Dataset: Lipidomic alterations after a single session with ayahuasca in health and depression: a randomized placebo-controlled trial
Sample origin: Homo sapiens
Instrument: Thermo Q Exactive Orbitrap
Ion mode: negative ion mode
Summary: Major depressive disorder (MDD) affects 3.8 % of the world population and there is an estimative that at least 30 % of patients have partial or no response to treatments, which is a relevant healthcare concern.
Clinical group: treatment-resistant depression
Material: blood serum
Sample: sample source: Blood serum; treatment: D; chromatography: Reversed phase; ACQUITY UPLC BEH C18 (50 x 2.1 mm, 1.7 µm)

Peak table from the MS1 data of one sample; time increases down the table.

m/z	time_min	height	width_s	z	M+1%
477.270	11.72	2.8e5	56	-	-
668.603	11.72	2.3e5	13	-	-
670.574	11.72	2.2e5	14	-	-
389.290	11.72	1.6e5	7	-	-
457.281	11.74	3.1e5	79	-	-
485.309	11.74	2.3e5	22	-	-
287.994	11.74	1.8e5	6	-	-
233.103	11.74	1.7e5	9	-	-
452.214	11.74	1.5e5	7	-	-
355.176	11.75	2.7e5	27	-	-
183.103	11.76	3.4e5	89	-	-
425.327	11.76	3.1e5	77	-	-
381.132	11.76	2.5e5	4	-	-
459.224	11.76	2.3e5	8	-	-
214.109	11.76	2.3e5	11	-	-
423.421	11.76	2.2e5	21	-	-
325.142	11.76	2.1e5	7	-	-
213.077	11.76	2.0e5	28	-	-
396.147	11.76	1.9e5	6	-	-
321.111	11.76	1.8e5	4	-	-
431.192	11.76	1.8e5	18	-	-
198.114	11.77	3.5e5	90	-	-
419.265	11.77	3.2e5	82	-	-
247.119	11.77	2.1e5	10	-	-
429.249	11.78	3.7e5	94	-	-
287.150	11.78	3.6e5	84	-	-
323.221	11.78	3.5e5	117	-	-
173.082	11.78	3.2e5	96	-	-
341.137	11.78	2.3e5	3	-	-
432.951	11.78	2.1e5	30	-	-
335.126	11.78	1.9e5	17	-	-
194.989	11.78	1.8e5	9	-	-
338.240	11.80	3.2e5	88	-	-
283.118	11.80	2.8e5	39	-	-
487.291	11.80	2.7e5	58	-	-
561.327	11.80	2.6e5	34	-	-
243.087	11.80	2.4e5	22	-	-
391.234	11.80	2.1e5	9	-	-
627.018	11.80	1.6e5	4	-	-
403.270	11.81	3.1e5	88	-	-
453.395	11.81	2.9e5	74	-	-
461.276	11.81	2.9e5	54	-	-
340.294	11.81	2.7e5	58	-	-
377.218	11.81	2.5e5	29	-	-
257.240	11.81	2.4e5	16	-	-
475.291	11.81	2.4e5	17	-	-
343.140	11.81	2.3e5	9	-	-
267.124	11.81	2.2e5	22	-	-
187.061	11.81	2.1e5	6	-	-
131.071	11.81	2.1e5	9	-	-
255.088	11.81	2.0e5	5	-	-
395.184	11.81	1.8e5	9	-	-
329.197	11.81	1.8e5	4	-	-
309.205	11.82	3.5e5	76	-	-
217.014	11.82	3.3e5	9	-	-
296.065	11.82	3.0e5	94	-	-
359.244	11.82	2.7e5	35	-	-
369.265	11.82	2.2e5	33	-	-
478.229	11.82	1.9e5	9	-	-
293.080	11.82	1.6e5	5	-	-
241.181	11.83	3.6e5	77	-	-
303.181	11.83	3.5e5	31	-	-
253.143	11.83	3.3e5	79	-	-
320.110	11.83	2.6e5	90	-	-
149.061	11.83	2.5e5	6	-	-
211.098	11.83	2.4e5	17	-	-
281.174	11.83	2.2e5	6	-	-
395.353	11.83	2.0e5	20	-	-
536.271	11.83	2.0e5	11	-	-
371.280	11.83	2.0e5	5	-	-
353.270	11.83	1.9e5	17	-	-
328.184	11.83	1.9e5	9	-	-
211.134	11.84	3.6e5	120	-	-
199.134	11.84	3.3e5	132	-	-
214.153	11.84	3.1e5	66	-	-
315.254	11.84	2.1e5	46	-	-
494.224	11.84	1.8e5	10	-	-
419.192	11.84	1.7e5	5	-	-
373.151	11.84	1.7e5	5	-	-
170.911	11.84	1.7e5	14	-	-
217.088	11.84	1.6e5	8	-	-
207.066	11.84	1.5e5	5	-	-
325.201	11.86	3.5e5	87	-	-
457.999	11.86	2.3e5	14	-	-
387.239	11.86	2.2e5	10	-	-
451.379	11.86	1.8e5	4	-	-
306.027	11.86	1.7e5	4	-	-
433.281	11.86	1.6e5	5	-	-
313.275	11.87	2.8e5	7	-	-
297.135	11.87	2.6e5	92	-	-
687.572	11.87	2.4e5	21	-	-
397.162	11.87	2.3e5	19	-	-
387.275	11.87	2.0e5	9	-	-
225.150	11.87	1.8e5	12	-	-
341.206	11.87	1.8e5	5	-	-
126.092	11.87	1.7e5	5	-	-
319.176	11.88	3.2e5	89	-	-
256.200	11.88	2.8e5	89	-	-
383.317	11.88	2.6e5	14	-	-
100.934	11.88	2.2e5	20	-	-
377.967	11.88	1.8e5	17	-	-
283.228	11.89	2.7e5	80	-	-
165.067	11.89	2.5e5	31	-	-
141.023	11.89	2.4e5	4	-	-
317.124	11.90	2.6e5	16	-	-
125.043	11.90	2.6e5	40	-	-
257.052	11.90	2.0e5	9	-	-
422.205	11.90	1.9e5	6	-	-
155.108	11.92	3.7e5	101	-	-
206.995	11.92	3.1e5	94	-	-
110.976	11.92	2.4e5	11	-	-
229.038	11.92	1.9e5	4	-	-
122.033	11.92	1.8e5	12	-	-
337.185	11.92	1.7e5	4	-	-
343.249	11.92	1.7e5	12	-	-
245.176	11.92	1.7e5	6	-	-
285.171	11.93	3.4e5	75	-	-
391.197	11.93	3.2e5	84	-	-
341.160	11.93	2.7e5	43	-	-
243.196	11.93	2.2e5	60	-	-
377.182	11.93	2.1e5	11	-	-
153.023	11.93	2.0e5	12	-	-
203.093	11.93	1.9e5	22	-	-
485.310	11.93	1.8e5	4	-	-
397.224	11.93	1.7e5	6	-	-
417.322	11.94	3.6e5	90	-	-
311.150	11.94	2.7e5	52	-	-
419.228	11.95	3.5e5	87	-	-
373.223	11.95	3.2e5	102	-	-
253.107	11.95	2.8e5	71	-	-
431.265	11.95	2.5e5	35	-	-
341.223	11.95	1.8e5	9	-	-
329.233	11.96	3.1e5	85	-	-
367.153	11.96	3.0e5	103	-	-
459.224	11.96	2.8e5	31	-	-
257.240	11.96	2.7e5	49	-	-
144.111	11.96	2.4e5	40	-	-
489.271	11.98	3.3e5	92	-	-
131.071	11.98	2.0e5	7	-	-
389.290	11.98	2.0e5	7	-	-
301.011	11.98	1.7e5	9	-	-
357.156	11.99	3.1e5	40	-	-
202.029	11.99	2.8e5	7	-	-
385.223	11.99	2.8e5	74	-	-
401.254	11.99	2.8e5	84	-	-
321.111	11.99	2.6e5	12	-	-
241.071	11.99	2.3e5	11	-	-
126.905	11.99	1.9e5	12	-	-
409.332	12.00	3.1e5	30	-	-
670.574	12.00	3.1e5	13	-	-
353.306	12.00	2.6e5	43	-	-
211.098	12.00	2.5e5	3	-	-
208.016	12.00	2.4e5	23	-	-
433.281	12.00	2.4e5	5	-	-
150.002	12.00	2.3e5	14	-	-
279.164	12.00	2.2e5	8	-	-
452.214	12.00	2.2e5	7	-	-
313.202	12.00	2.1e5	6	-	-
469.158	12.00	2.0e5	5	-	-
209.067	12.00	2.0e5	19	-	-
366.993	12.00	1.7e5	4	-	-
489.233	12.00	1.7e5	9	-	-
477.233	12.00	1.6e5	7	-	-
313.175	12.01	3.6e5	103	-	-
333.192	12.01	3.3e5	84	-	-
355.285	12.01	2.9e5	94	-	-
397.332	12.01	2.5e5	84	-	-
347.208	12.01	2.3e5	59	-	-
380.157	12.01	2.3e5	11	-	-
517.265	12.01	2.3e5	17	-	-
475.175	12.01	2.0e5	19	-	-
494.224	12.01	1.8e5	12	-	-
483.173	12.01	1.8e5	5	-	-
443.045	12.01	1.7e5	12	-	-
266.151	12.03	3.5e5	103	-	-
343.212	12.03	3.4e5	77	-	-
517.301	12.03	3.3e5	51	-	-
153.092	12.03	3.2e5	87	-	-
369.192	12.03	2.8e5	14	-	-
281.174	12.03	2.5e5	24	-	-
197.118	12.03	2.3e5	9	-	-
424.388	12.03	2.2e5	32	-	-
267.233	12.03	2.0e5	13	-	-
479.323	12.03	2.0e5	4	-	-
385.187	12.04	3.4e5	79	-	-
447.224	12.04	3.0e5	94	-	-
383.144	12.04	2.9e5	43	-	-
297.170	12.04	2.6e5	39	-	-
431.192	12.04	2.4e5	23	-	-
277.129	12.04	2.3e5	22	-	-
489.191	12.04	2.0e5	10	-	-
399.275	12.04	1.8e5	12	-	-
353.270	12.04	1.5e5	6	-	-
327.191	12.05	3.4e5	82	-	-
299.223	12.05	3.0e5	84	-	-
197.963	12.05	2.8e5	35	-	-
231.087	12.05	2.5e5	50	-	-
335.127	12.05	2.2e5	19	-	-
141.053	12.05	2.0e5	6	-	-
433.244	12.06	3.3e5	61	-	-
445.208	12.06	3.1e5	53	-	-
343.140	12.06	2.8e5	12	-	-
159.103	12.06	2.8e5	107	-	-
487.255	12.06	2.8e5	43	-	-
233.103	12.06	2.4e5	11	-	-
478.229	12.06	2.1e5	5	-	-
195.103	12.06	2.1e5	6	-	-
353.173	12.06	1.8e5	4	-	-
221.155	12.06	1.6e5	5	-	-
319.140	12.07	3.0e5	69	-	-
379.198	12.07	3.0e5	64	-	-
357.228	12.07	2.5e5	76	-	-
495.442	12.07	2.5e5	48	-	-
149.061	12.07	2.3e5	18	-	-
329.197	12.07	2.2e5	17	-	-
264.161	12.09	2.9e5	27	-	-
321.155	12.09	2.8e5	104	-	-
217.014	12.09	2.8e5	5	-	-
269.103	12.09	2.1e5	11	-	-
369.168	12.09	2.1e5	4	-	-
214.109	12.09	2.0e5	15	-	-
227.054	12.10	2.9e5	32	-	-
141.012	12.10	2.0e5	9	-	-
206.155	12.10	1.6e5	6	-	-
269.140	12.11	3.4e5	71	-	-
133.992	12.11	3.0e5	102	-	-
423.421	12.11	2.5e5	18	-	-
382.341	12.11	2.1e5	10	-	-
325.106	12.11	1.9e5	5	-	-
477.234	12.12	1.9e5	6	-	-
167.071	12.12	1.7e5	10	-	-
229.144	12.13	3.7e5	87	-	-
383.280	12.13	3.3e5	70	-	-
257.176	12.13	2.9e5	109	-	-
381.168	12.13	2.4e5	22	-	-
409.405	12.13	2.3e5	54	-	-
261.171	12.13	2.3e5	11	-	-
141.092	12.13	2.2e5	9	-	-
436.182	12.13	2.0e5	18	-	-
397.224	12.13	1.9e5	17	-	-
301.202	12.14	3.4e5	82	-	-
369.128	12.14	3.1e5	56	-	-
231.124	12.14	3.1e5	63	-	-
217.014	12.14	2.8e5	6	-	-
125.043	12.14	2.5e5	17	-	-
241.072	12.14	2.5e5	5	-	-
112.077	12.14	2.5e5	66	-	-
117.056	12.14	2.4e5	5	-	-
371.280	12.14	2.1e5	30	-	-
279.101	12.14	1.8e5	6	-	-
269.176	12.16	3.3e5	100	-	-
355.176	12.16	2.4e5	19	-	-
313.202	12.16	2.1e5	17	-	-
291.145	12.16	2.1e5	25	-	-
387.239	12.16	2.0e5	7	-	-
331.213	12.16	1.8e5	6	-	-
151.076	12.16	1.7e5	4	-	-
503.250	12.16	1.7e5	6	-	-
247.119	12.16	1.7e5	5	-	-
271.155	12.17	2.9e5	99	-	-
533.296	12.17	2.3e5	7	-	-
501.271	12.17	2.1e5	11	-	-
351.220	12.17	2.0e5	8	-	-
355.212	12.17	1.9e5	20	-	-
377.967	12.17	1.8e5	4	-	-
309.153	12.18	2.2e5	4	-	-
351.252	12.18	2.0e5	35	-	-
270.252	12.19	3.4e5	85	-	-
229.181	12.19	3.1e5	72	-	-
139.076	12.19	2.9e5	56	-	-
200.174	12.19	2.9e5	105	-	-
203.983	12.19	2.2e5	9	-	-
283.118	12.19	2.2e5	22	-	-
187.134	12.21	3.6e5	92	-	-
377.182	12.21	2.5e5	18	-	-
126.905	12.21	2.2e5	51	-	-
122.033	12.21	1.8e5	5	-	-
153.023	12.21	1.8e5	9	-	-
305.176	12.22	3.1e5	56	-	-
311.223	12.22	3.1e5	89	-	-
396.146	12.22	2.5e5	22	-	-
418.215	12.22	2.1e5	23	-	-
201.150	12.22	2.1e5	18	-	-
478.230	12.22	2.1e5	6	-	-
413.254	12.22	2.0e5	11	-	-
439.379	12.22	1.9e5	20	-	-
433.281	12.22	1.6e5	6	-	-
353.014	12.23	1.7e5	12	-	-
471.260	12.24	2.5e5	10	-	-
166.087	12.24	2.5e5	25	-	-
445.208	12.24	2.4e5	9	-	-
358.962	12.24	2.3e5	12	-	-
325.142	12.24	2.1e5	30	-	-
491.249	12.24	1.9e5	8	-	-
293.080	12.24	1.7e5	10	-	-
287.994	12.24	1.7e5	4	-	-
401.182	12.25	3.0e5	83	-	-
311.259	12.25	2.8e5	100	-	-
509.353	12.25	2.7e5	17	-	-
409.332	12.25	2.4e5	15	-	-
355.153	12.25	1.9e5	4	-	-
419.240	12.25	1.8e5	10	-	-
483.173	12.25	1.7e5	15	-	-
127.040	12.27	2.9e5	54	-	-
337.205	12.27	2.3e5	14	-	-
501.307	12.27	2.0e5	11	-	-
621.001	12.27	1.9e5	14	-	-
216.992	12.28	3.3e5	27	-	-
389.290	12.28	1.9e5	8	-	-
469.158	12.28	1.6e5	8	-	-
387.166	12.29	3.2e5	98	-	-
255.160	12.29	2.8e5	105	-	-
203.030	12.29	2.5e5	12	-	-
438.198	12.29	2.5e5	9	-	-
145.087	12.29	2.3e5	43	-	-
216.994	12.29	2.3e5	4	-	-
443.045	12.29	2.1e5	8	-	-
186.031	12.29	2.1e5	16	-	-
261.171	12.29	2.0e5	5	-	-
126.092	12.30	1.9e5	6	-	-
457.999	12.30	1.9e5	9	-	-
149.061	12.30	1.7e5	5	-	-
135.045	12.31	2.5e5	66	-	-
382.341	12.31	2.4e5	10	-	-
489.191	12.31	2.4e5	17	-	-
267.124	12.31	2.2e5	32	-	-
383.317	12.31	2.0e5	25	-	-
279.164	12.31	1.9e5	4	-	-
257.052	12.31	1.7e5	4	-	-
443.228	12.33	2.9e5	18	-	-
359.244	12.33	2.3e5	23	-	-
517.301	12.33	2.2e5	16	-	-
341.306	12.33	2.1e5	24	-	-
447.271	12.33	2.1e5	14	-	-
341.270	12.34	3.5e5	105	-	-
536.271	12.34	3.1e5	6	-	-
670.574	12.34	2.8e5	9	-	-
392.156	12.34	2.6e5	9	-	-
523.256	12.34	2.6e5	14	-	-
494.225	12.34	2.5e5	6	-	-
427.234	12.34	2.4e5	11	-	-
531.317	12.34	2.3e5	11	-	-
337.106	12.34	2.1e5	14	-	-
381.132	12.34	2.1e5	7	-	-
314.169	12.34	2.1e5	19	-	-
317.124	12.35	2.1e5	16	-	-
475.291	12.35	2.0e5	8	-	-
234.976	12.35	1.7e5	6	-	-
503.286	12.36	3.2e5	95	-	-
549.525	12.36	2.4e5	18	-	-
452.214	12.36	1.9e5	6	-	-
467.374	12.36	1.9e5	4	-	-
206.155	12.36	1.9e5	5	-	-
128.035	12.36	1.8e5	5	-	-
351.158	12.36	1.8e5	17	-	-
661.548	12.37	2.9e5	109	-	-
323.127	12.37	2.1e5	9	-	-
361.223	12.39	3.6e5	22	-	-
399.203	12.39	3.3e5	71	-	-
127.076	12.40	3.6e5	94	-	-
213.016	12.40	3.4e5	88	-	-
279.100	12.40	2.1e5	14	-	-
141.053	12.40	1.9e5	12	-	-
431.265	12.40	1.9e5	14	-	-
297.207	12.40	1.8e5	7	-	-
295.132	12.41	2.1e5	5	-	-
277.129	12.41	1.9e5	14	-	-
137.061	12.41	1.8e5	12	-	-
216.994	12.42	2.8e5	7	-	-
172.106	12.42	1.9e5	17	-	-
141.012	12.42	1.8e5	14	-	-
369.128	12.43	3.0e5	6	-	-
467.206	12.43	2.5e5	22	-	-
261.134	12.45	3.3e5	87	-	-
208.016	12.45	2.9e5	22	-	-
269.139	12.45	2.9e5	40	-	-
379.198	12.45	2.8e5	23	-	-
281.175	12.45	2.1e5	22	-	-
171.066	12.46	2.9e5	130	-	-
129.031	12.46	2.0e5	27	-	-
422.205	12.46	2.0e5	7	-	-
317.037	12.46	1.8e5	6	-	-
377.182	12.46	1.6e5	6	-	-
287.045	12.47	2.2e5	28	-	-
194.989	12.47	1.8e5	5	-	-
159.976	12.47	1.6e5	7	-	-
213.113	12.48	3.5e5	84	-	-
353.216	12.48	2.2e5	6	-	-
501.307	12.48	1.9e5	12	-	-
168.030	12.48	1.9e5	15	-	-
225.150	12.48	1.7e5	8	-	-
381.205	12.48	1.6e5	18	-	-
438.198	12.48	1.6e5	7	-	-
394.174	12.50	3.6e5	119	-	-
477.270	12.50	2.3e5	13	-	-
209.067	12.50	2.2e5	27	-	-
329.197	12.50	2.0e5	23	-	-
371.244	12.50	1.8e5	17	-	-
523.021	12.50	1.6e5	8	-	-
125.995	12.51	2.7e5	110	-	-
